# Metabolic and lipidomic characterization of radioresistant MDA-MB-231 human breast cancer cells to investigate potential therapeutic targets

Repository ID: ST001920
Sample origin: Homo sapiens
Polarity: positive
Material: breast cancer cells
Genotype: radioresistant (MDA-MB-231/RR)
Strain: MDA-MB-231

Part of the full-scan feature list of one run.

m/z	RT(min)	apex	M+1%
551.3	0.06	1.2e4	-
766.3	0.06	2.0e4	-
756.5	0.06	1.8e4	-
1168.9	0.06	1.7e4	-
944.4	0.06	1.6e4	-
640.1	0.06	1.6e4	-
407.3	0.06	1.5e4	-
634.1	0.06	1.5e4	-
1057.0	0.06	1.4e4	-
988.5	0.06	1.2e4	-
832.5	0.06	2.5e4	-
718.4	0.06	2.3e4	-
831.8	0.06	1.9e4	-
845.0	0.06	1.6e4	-
1170.4	0.06	1.2e4	-
877.6	0.06	1.2e4	-
531.9	0.06	2.3e4	-
894.9	0.06	2.2e4	-
719.6	0.06	2.0e4	-
596.2	0.06	1.8e4	-
686.0	0.06	1.8e4	-
630.4	0.06	1.7e4	-
839.3	0.06	1.3e4	-
724.4	0.06	1.3e4	-
658.3	0.06	1.3e4	-
1031.0	0.06	1.3e4	84
576.4	0.07	2.4e4	-
590.6	0.07	2.3e4	-
921.6	0.07	2.0e4	-
814.6	0.07	1.8e4	-
631.1	0.07	1.7e4	-
1019.3	0.07	1.5e4	-
944.9	0.07	1.5e4	-
1042.9	0.07	1.4e4	-
920.6	0.07	1.2e4	-
608.4	0.07	2.4e4	-
794.6	0.07	2.1e4	-
1038.0	0.07	2.0e4	-
687.5	0.07	1.8e4	-
961.0	0.07	1.7e4	-
